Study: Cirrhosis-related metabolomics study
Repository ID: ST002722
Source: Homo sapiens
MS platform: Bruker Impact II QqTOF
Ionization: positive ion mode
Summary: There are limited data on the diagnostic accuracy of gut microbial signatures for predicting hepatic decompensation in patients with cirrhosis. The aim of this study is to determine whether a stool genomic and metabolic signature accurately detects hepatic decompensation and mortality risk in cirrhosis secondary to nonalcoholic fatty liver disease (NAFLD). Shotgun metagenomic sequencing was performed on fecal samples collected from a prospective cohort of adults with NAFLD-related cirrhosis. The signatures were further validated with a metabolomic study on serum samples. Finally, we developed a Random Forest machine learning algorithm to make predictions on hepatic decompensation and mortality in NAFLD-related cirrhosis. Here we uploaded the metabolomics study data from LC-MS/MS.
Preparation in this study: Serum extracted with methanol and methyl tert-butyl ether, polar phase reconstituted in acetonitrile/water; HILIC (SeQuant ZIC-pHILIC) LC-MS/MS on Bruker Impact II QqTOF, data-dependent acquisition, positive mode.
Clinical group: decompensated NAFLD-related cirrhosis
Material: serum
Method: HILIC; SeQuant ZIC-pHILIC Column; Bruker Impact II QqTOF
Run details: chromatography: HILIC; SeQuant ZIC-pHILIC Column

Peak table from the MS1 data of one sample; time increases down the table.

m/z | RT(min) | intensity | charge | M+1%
163.134 | 31.05 | 4.8e2 | - | -
130.066 | 31.05 | 4.1e2 | - | -
119.089 | 31.06 | 5.8e2 | - | -
723.940 | 31.06 | 7.1e2 | - | -
433.242 | 31.06 | 7.1e2 | - | -
663.452 | 31.11 | 8.5e2 | - | -
211.169 | 31.11 | 6.8e2 | - | -
628.376 | 31.11 | 6.1e2 | - | -
136.063 | 31.15 | 7.1e2 | - | -
344.227 | 31.15 | 5.8e2 | - | -
283.262 | 31.17 | 9.3e2 | - | -
147.114 | 31.17 | 4.6e2 | - | -
585.272 | 31.18 | 7.5e2 | - | -
210.085 | 31.18 | 5.2e2 | - | -
159.066 | 31.18 | 5.0e2 | - | -
132.066 | 31.18 | 5.0e2 | - | -
144.103 | 31.20 | 6.9e2 | - | -
73.065 | 31.20 | 6.9e2 | - | -
700.307 | 31.20 | 5.0e2 | - | -
382.084 | 31.27 | 5.3e2 | - | -
297.244 | 31.28 | 5.8e2 | - | -
113.060 | 31.28 | 4.9e2 | - | -
154.062 | 31.28 | 6.4e2 | - | -
332.141 | 31.28 | 4.8e2 | - | -
388.255 | 31.28 | 4.6e2 | - | -
255.234 | 31.28 | 4.4e2 | - | -
91.054 | 31.29 | 9.0e2 | - | -
628.384 | 31.29 | 5.8e2 | - | -
345.206 | 31.32 | 6.9e2 | - | -
102.128 | 31.33 | 6.9e2 | - | -
119.089 | 31.33 | 5.7e2 | - | -
147.114 | 31.33 | 5.7e2 | - | -
137.072 | 31.35 | 7.8e2 | - | -
210.087 | 31.35 | 7.0e2 | - | -
241.215 | 31.35 | 5.4e2 | - | -
344.228 | 31.35 | 5.0e2 | - | -
251.990 | 31.36 | 5.4e2 | - | -
255.230 | 31.38 | 6.8e2 | - | -
152.083 | 31.38 | 5.8e2 | - | -
319.129 | 31.38 | 5.1e2 | - | -
153.067 | 31.38 | 4.7e2 | - | -
315.230 | 31.38 | 1.0e3 | - | -
124.087 | 31.38 | 6.3e2 | - | -
317.151 | 31.38 | 5.8e2 | - | -
664.456 | 31.38 | 5.0e2 | - | -
171.103 | 31.38 | 4.6e2 | - | -
301.118 | 31.42 | 7.9e2 | - | -
123.056 | 31.42 | 6.9e2 | - | -
272.970 | 31.42 | 5.4e2 | - | -
364.050 | 31.42 | 5.0e2 | - | -
561.317 | 31.42 | 3.6e2 | - | -
403.094 | 31.43 | 1.1e3 | - | -
128.083 | 31.43 | 6.7e2 | - | -
325.311 | 31.43 | 6.3e2 | - | -
229.200 | 31.51 | 7.7e2 | - | -
130.065 | 31.51 | 6.4e2 | - | -
141.115 | 31.51 | 5.4e2 | - | -
339.345 | 31.56 | 9.1e2 | - | -
269.247 | 31.56 | 8.5e2 | - | -
153.067 | 31.56 | 5.1e2 | - | -
700.302 | 31.56 | 4.4e2 | - | -
347.198 | 31.57 | 7.3e2 | - | -
251.988 | 31.57 | 4.0e2 | - | -
359.317 | 31.58 | 1.1e3 | - | -
255.233 | 31.58 | 7.2e2 | - | -
89.060 | 31.58 | 6.0e2 | - | -
211.170 | 31.58 | 5.9e2 | - | -
115.087 | 31.58 | 5.3e2 | - | -
113.060 | 31.59 | 8.7e2 | - | -
761.305 | 31.59 | 4.2e2 | - | -
251.990 | 31.63 | 6.9e2 | - | -
700.311 | 31.64 | 5.4e2 | - | -
332.140 | 31.64 | 4.9e2 | - | -
561.311 | 31.64 | 4.7e2 | - | -
696.929 | 31.66 | 7.0e2 | - | -
152.083 | 31.67 | 5.7e2 | - | -
239.150 | 31.67 | 5.3e2 | - | -
119.088 | 31.69 | 5.3e2 | - | -
172.135 | 31.69 | 5.3e2 | - | -
128.083 | 31.71 | 7.2e2 | - | -
628.376 | 31.73 | 7.7e2 | - | -
344.230 | 31.73 | 4.6e2 | - | -
124.040 | 31.74 | 3.8e2 | - | -
124.088 | 31.75 | 8.1e2 | - | -
364.047 | 31.75 | 6.0e2 | - | -
141.114 | 31.76 | 5.9e2 | - | -
251.185 | 31.76 | 5.5e2 | - | -
240.055 | 31.78 | 7.0e2 | - | -
154.062 | 31.78 | 5.7e2 | - | -
255.195 | 31.78 | 5.1e2 | - | -
185.154 | 31.78 | 4.3e2 | - | -
269.248 | 31.82 | 6.2e2 | - | -
241.219 | 31.82 | 3.8e2 | - | -
282.101 | 31.82 | 9.9e2 | - | -
311.295 | 31.82 | 9.5e2 | - | -
374.152 | 31.82 | 6.6e2 | - | -
153.067 | 31.82 | 5.3e2 | - | -
761.299 | 31.83 | 4.3e2 | - | -
213.149 | 31.84 | 3.7e2 | - | -
681.492 | 31.87 | 1.2e3 | - | -
102.128 | 31.87 | 6.8e2 | - | -
269.212 | 31.87 | 6.4e2 | - | -
282.099 | 31.88 | 1.1e3 | - | -
168.072 | 31.88 | 7.7e2 | - | -
664.458 | 31.88 | 7.7e2 | - | -
331.285 | 31.90 | 1.2e3 | - | -
115.087 | 31.92 | 5.6e2 | - | -
101.060 | 31.95 | 5.8e2 | - | -
348.310 | 31.95 | 5.0e2 | - | -
282.103 | 31.97 | 8.8e2 | - | -
211.169 | 31.97 | 5.5e2 | - | -
296.115 | 31.97 | 5.0e2 | - | -
251.990 | 32.01 | 5.6e2 | - | -
297.242 | 32.02 | 6.4e2 | - | -
388.255 | 32.02 | 5.3e2 | - | -
299.138 | 32.04 | 6.1e2 | - | -
585.275 | 32.05 | 6.3e2 | - | -
152.083 | 32.05 | 5.1e2 | - | -
154.062 | 32.08 | 9.4e2 | - | -
345.204 | 32.08 | 6.8e2 | - | -
163.134 | 32.08 | 4.1e2 | - | -
433.244 | 32.09 | 7.5e2 | - | -
426.211 | 32.09 | 4.8e2 | - | -
240.054 | 32.10 | 5.7e2 | - | -
297.279 | 32.14 | 8.8e2 | - | -
229.199 | 32.14 | 7.1e2 | - | -
319.129 | 32.18 | 7.3e2 | - | -
255.232 | 32.21 | 6.0e2 | - | -
420.335 | 32.22 | 7.0e2 | - | -
329.211 | 32.22 | 7.0e2 | - | -
89.060 | 32.22 | 5.4e2 | - | -
682.483 | 32.22 | 4.1e2 | - | -
211.171 | 32.26 | 7.3e2 | - | -
301.117 | 32.26 | 6.2e2 | - | -
168.070 | 32.27 | 7.2e2 | - | -
293.136 | 32.27 | 4.2e2 | - | -
239.148 | 32.32 | 5.5e2 | - | -
301.119 | 32.34 | 6.8e2 | - | -
314.149 | 32.34 | 4.7e2 | - | -
251.990 | 32.35 | 7.3e2 | - | -
141.114 | 32.35 | 7.2e2 | - | -
185.155 | 32.35 | 3.9e2 | - | -
244.190 | 32.35 | 3.3e2 | - | -
347.197 | 32.38 | 7.5e2 | - | -
181.073 | 32.38 | 6.4e2 | - | -
163.134 | 32.38 | 6.9e2 | - | -
110.061 | 32.38 | 5.0e2 | - | -
283.264 | 32.41 | 8.5e2 | - | -
340.036 | 32.41 | 7.8e2 | - | -
117.092 | 32.41 | 6.1e2 | - | -
101.059 | 32.44 | 5.0e2 | - | -
376.342 | 32.44 | 6.9e2 | - | -
420.330 | 32.44 | 6.3e2 | - | -
240.054 | 32.47 | 7.6e2 | - | -
450.324 | 32.47 | 6.1e2 | - | -
561.316 | 32.47 | 4.5e2 | - | -
136.062 | 32.47 | 7.5e2 | - | -
382.083 | 32.47 | 6.6e2 | - | -
89.071 | 32.47 | 5.0e2 | - | -
129.104 | 32.49 | 5.2e2 | - | -
700.303 | 32.49 | 4.6e2 | - | -
364.048 | 32.50 | 5.5e2 | - | -
115.071 | 32.52 | 1.1e3 | - | -
345.206 | 32.52 | 8.1e2 | - | -
348.311 | 32.53 | 7.7e2 | - | -
269.211 | 32.53 | 5.0e2 | - | -
241.216 | 32.53 | 4.8e2 | - | -
73.065 | 32.54 | 6.2e2 | - | -
227.172 | 32.54 | 5.6e2 | - | -
299.139 | 32.57 | 7.5e2 | - | -
344.229 | 32.58 | 6.4e2 | - | -
309.227 | 32.58 | 5.5e2 | - | -
251.186 | 32.61 | 6.7e2 | - | -
211.170 | 32.61 | 4.1e2 | - | -
329.210 | 32.63 | 7.1e2 | - | -
319.130 | 32.65 | 4.7e2 | - | -
154.063 | 32.67 | 4.8e2 | - | -
315.232 | 32.68 | 1.0e3 | - | -
168.073 | 32.68 | 5.8e2 | - | -
227.201 | 32.68 | 5.1e2 | - | -
128.083 | 32.72 | 8.1e2 | - | -
133.105 | 32.72 | 6.0e2 | - | -
664.465 | 32.76 | 5.6e2 | - | -
403.094 | 32.82 | 1.0e3 | - | -
344.227 | 32.82 | 6.1e2 | - | -
296.117 | 32.83 | 4.8e2 | - | -
171.103 | 32.86 | 6.0e2 | - | -
696.930 | 32.86 | 5.9e2 | - | -
682.489 | 32.86 | 5.2e2 | - | -
332.141 | 32.86 | 5.1e2 | - | -
309.229 | 32.86 | 4.5e2 | - | -
123.081 | 32.86 | 5.6e2 | - | -
143.083 | 32.86 | 4.1e2 | - | -
317.150 | 32.89 | 4.7e2 | - | -
159.066 | 32.93 | 8.2e2 | - | -
110.061 | 32.93 | 6.7e2 | - | -
368.067 | 32.94 | 9.0e2 | - | -
168.072 | 32.94 | 5.7e2 | - | -
269.212 | 32.94 | 4.4e2 | - | -
124.040 | 32.97 | 5.9e2 | - | -
